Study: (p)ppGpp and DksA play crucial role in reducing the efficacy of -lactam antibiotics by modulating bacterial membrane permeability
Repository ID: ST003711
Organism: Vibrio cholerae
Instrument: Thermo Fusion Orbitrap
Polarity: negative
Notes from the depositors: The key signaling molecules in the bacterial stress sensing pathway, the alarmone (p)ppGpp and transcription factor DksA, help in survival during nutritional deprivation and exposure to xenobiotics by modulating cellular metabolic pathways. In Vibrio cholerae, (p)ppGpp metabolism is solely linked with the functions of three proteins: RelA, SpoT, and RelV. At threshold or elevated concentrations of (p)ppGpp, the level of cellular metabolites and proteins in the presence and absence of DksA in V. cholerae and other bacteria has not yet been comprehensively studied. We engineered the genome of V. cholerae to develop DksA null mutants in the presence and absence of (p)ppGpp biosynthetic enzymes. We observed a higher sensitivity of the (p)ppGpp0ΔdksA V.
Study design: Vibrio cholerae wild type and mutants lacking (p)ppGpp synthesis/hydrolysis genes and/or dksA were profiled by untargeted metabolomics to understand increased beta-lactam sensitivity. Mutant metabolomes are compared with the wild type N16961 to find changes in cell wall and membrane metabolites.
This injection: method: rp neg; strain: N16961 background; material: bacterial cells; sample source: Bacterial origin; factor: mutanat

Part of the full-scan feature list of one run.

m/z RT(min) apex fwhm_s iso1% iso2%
443.8655 5.07 1.1e4 69 - -
114.9897 5.07 7.1e3 60 - -
203.8863 5.07 3.2e3 14 - -
454.0317 5.10 2.4e4 9 - -
379.9312 5.10 5.8e3 11 - -
454.5334 5.10 5.7e3 7 - -
288.9367 5.10 4.0e3 23 - -
382.0539 5.13 3.0e4 5 - -
323.0887 5.13 2.5e4 7 - -
528.0575 5.13 1.9e4 7 - -
238.9371 5.13 7.0e3 241 - -
184.9504 5.13 5.0e3 23 - -
147.9700 5.13 4.5e3 50 - -
122.8940 5.13 3.2e3 12 - -
229.1558 5.15 3.3e4 5 - -
579.7450 5.15 9.4e3 7 - -
111.0086 5.15 3.2e3 23 - -
177.0409 5.18 8.6e3 14 - -
171.0121 5.18 7.9e3 12 - -
270.9710 5.18 3.1e3 21 - -
445.0591 5.21 3.1e4 7 - -
227.1402 5.21 3.1e4 7 - -
174.8288 5.21 4.1e3 12 - -
143.1076 5.21 3.6e3 28 - -
222.9492 5.24 3.6e3 11 - -
148.9389 5.24 3.1e3 12 - -
403.5559 5.27 3.1e4 16 25 -
300.1931 5.27 2.5e4 7 - -
430.0117 5.27 1.4e4 18 - -
750.2110 5.27 1.4e4 5 - -
783.3168 5.27 8.1e3 12 - -
233.8612 5.27 4.5e3 59 - -
151.0399 5.27 3.9e3 30 - -
144.9432 5.27 3.8e3 23 - -
243.9470 5.27 3.1e3 14 - -
202.9609 5.27 2.9e3 14 - -
139.0036 5.27 2.8e3 7 - -
130.9440 5.30 3.3e4 55 - -
164.9569 5.30 9.4e3 248 - -
193.9519 5.30 5.1e3 44 - -
361.8725 5.30 4.0e3 46 - -
169.0869 5.30 3.5e3 12 - -
115.0147 5.30 3.4e3 34 - -
453.8679 5.30 2.8e3 12 - -
83.0500 5.30 2.5e3 14 - -
114.9896 5.33 6.6e3 14 - -
169.8336 5.33 6.1e3 28 - -
196.0107 5.33 4.9e3 21 - -
113.9260 5.33 4.8e3 32 - -
320.9039 5.33 4.6e3 32 - -
91.0545 5.33 3.6e3 20 - -
174.8284 5.36 5.6e3 16 - -
216.8804 5.36 3.7e3 12 - -
203.8863 5.36 3.7e3 18 - -
235.9088 5.36 3.5e3 46 - -
292.1306 5.39 8.5e3 9 - -
222.9495 5.39 4.6e3 18 - -
408.8872 5.39 3.6e3 18 - -
480.8864 5.39 3.6e3 14 - -
437.8487 5.39 3.2e3 12 - -
116.0351 5.42 3.0e4 243 - -
128.0174 5.42 2.1e4 11 - -
192.9934 5.42 6.4e3 193 - -
145.9416 5.42 4.8e3 30 - -
383.0523 5.42 4.5e3 20 - -
372.9018 5.42 4.1e3 20 - -
122.8940 5.42 4.0e3 16 - -
217.8502 5.42 3.4e3 11 - -
110.9756 5.42 3.0e3 7 - -
100.9334 5.45 3.5e4 85 - -
227.1038 5.45 1.3e4 7 - -
123.0086 5.45 7.5e3 119 - -
182.8967 5.45 4.3e3 21 - -
237.9079 5.45 3.9e3 12 - -
163.8468 5.45 3.4e3 39 - -
250.1449 5.45 2.9e3 20 - -
230.9559 5.48 2.1e4 220 - -
229.1559 5.48 1.7e4 7 - -
90.9953 5.48 8.0e3 30 - -
114.9896 5.48 6.3e3 11 - -
174.8289 5.48 4.6e3 20 - -
92.0097 5.48 3.2e3 18 - -
113.0002 5.48 3.1e3 21 - -
91.0142 5.51 2.0e4 21 - -
146.9877 5.51 5.6e3 16 - -
253.8270 5.51 5.4e3 27 - -
456.8788 5.51 5.2e3 52 - -
384.0423 5.51 4.7e3 18 - -
367.0520 5.51 4.3e3 20 - -
365.8834 5.51 4.1e3 52 - -
199.8050 5.51 4.0e3 21 - -
146.0457 5.51 4.0e3 25 - -
241.8994 5.51 4.0e3 34 - -
207.9761 5.51 3.8e3 39 - -
375.8441 5.51 2.7e3 20 - -
728.1529 5.54 2.0e4 7 - -
90.9932 5.54 1.8e4 14 - -
168.8362 5.54 1.5e4 243 - -
748.1957 5.54 1.0e4 7 - -
248.8872 5.54 3.8e3 29 - -
146.9440 5.54 3.2e3 29 - -
131.9799 5.54 3.0e3 14 - -
170.8332 5.57 2.4e4 179 - -
558.0547 5.57 1.5e4 9 - -
316.1518 5.57 1.2e4 9 - -
303.8963 5.57 4.9e3 18 - -
232.9351 5.57 4.4e3 44 - -
349.9123 5.57 4.3e3 18 - -
181.9765 5.57 3.8e3 7 - -
126.8809 5.57 3.4e3 18 - -
330.8994 5.57 3.4e3 34 - -
254.9899 5.57 3.3e3 27 - -
188.9419 5.57 3.1e3 18 - -
130.9790 5.57 2.5e3 27 - -
90.9948 5.60 8.6e3 20 - -
307.8960 5.60 4.3e3 98 - -
88.0120 5.60 3.8e3 14 - -
270.9709 5.60 3.7e3 46 - -
223.9629 5.60 3.2e3 13 - -
535.5866 5.60 3.0e3 9 - -
91.0139 5.63 1.4e4 48 - -
196.0050 5.63 1.2e4 9 - -
172.0073 5.63 1.1e4 9 - -
101.0065 5.63 6.7e3 9 - -
306.9243 5.63 4.3e3 92 - -
159.9818 5.63 3.2e3 12 - -
96.9599 5.66 3.6e4 21 - -
359.0782 5.66 1.6e4 7 - -
195.0411 5.66 1.2e4 9 - -
297.0164 5.66 9.1e3 9 - -
330.1673 5.66 5.6e3 11 - -
150.9987 5.66 4.1e3 39 - -
262.9118 5.69 3.7e3 9 - -
142.0508 5.72 8.7e3 305 - -
393.8939 5.72 4.0e3 16 - -
161.8498 5.72 3.6e3 14 - -
216.8804 5.72 3.3e3 11 - -
334.9974 5.72 2.9e3 20 - -
183.0662 5.75 2.5e4 11 - -
158.0822 5.75 2.0e4 9 - -
114.9896 5.75 7.2e3 14 - -
421.8837 5.75 6.8e3 145 - -
511.8531 5.75 6.5e3 165 - -
365.8887 5.75 5.3e3 73 - -
475.8375 5.75 4.7e3 71 - -
198.9226 5.75 4.0e3 39 - -
244.9856 5.75 3.9e3 48 - -
159.9862 5.75 3.8e3 9 - -
297.9008 5.75 3.7e3 44 - -
324.9428 5.75 3.6e3 18 - -
164.0352 5.75 3.5e3 18 - -
151.0399 5.75 3.2e3 23 - -
667.8586 5.75 2.8e3 20 - -
208.9367 5.78 1.2e4 43 - -
184.9504 5.78 3.6e3 11 - -
398.8868 5.78 3.2e3 13 - -
143.1076 5.78 2.9e3 9 - -
299.9241 5.78 2.8e3 11 - -
329.8491 5.78 2.8e3 14 - -
394.5296 5.81 2.9e4 9 - -
808.0773 5.81 2.0e4 9 - -
298.1774 5.81 1.8e4 9 - -
193.0354 5.81 5.3e3 46 - -
272.9806 5.81 5.1e3 53 - -
179.0349 5.81 4.7e3 39 - -
440.8895 5.81 4.7e3 43 - -
182.8967 5.81 4.2e3 12 - -
174.8288 5.81 4.2e3 11 - -
98.9557 5.81 3.7e3 62 - -
224.9089 5.81 3.5e3 37 - -
535.5864 5.81 3.4e3 11 - -
502.2522 5.84 1.9e4 5 - -
92.0076 5.84 1.2e4 248 - -
260.9164 5.84 8.5e3 188 - -
201.1133 5.84 4.2e3 44 - -
307.8563 5.84 3.9e3 37 - -
508.8767 5.84 3.9e3 12 - -
263.9556 5.84 3.3e3 25 - -
90.9927 5.87 1.6e4 18 - -
511.7925 5.87 4.8e3 96 - -
548.8741 5.87 4.6e3 21 - -
292.9090 5.87 3.8e3 48 - -
234.9119 5.87 3.7e3 27 - -
91.0144 5.90 8.8e3 20 - -
98.0245 5.90 8.6e3 315 - -
403.8787 5.90 4.7e3 34 - -
217.9525 5.90 4.3e3 30 - -
216.8791 5.90 4.2e3 57 - -
181.9766 5.90 4.0e3 35 - -
144.9431 5.90 4.0e3 20 - -
169.8336 5.90 4.0e3 14 - -
572.8522 5.90 3.8e3 34 - -
200.0631 5.90 3.7e3 12 - -
126.9791 5.90 3.5e3 18 - -
230.9000 5.90 3.3e3 34 - -
130.9440 5.93 3.4e4 43 - -
96.9599 5.93 3.1e4 11 - -
273.0341 5.93 7.9e3 9 - -
528.8431 5.93 3.4e3 18 - -
320.9038 5.93 3.3e3 30 - -
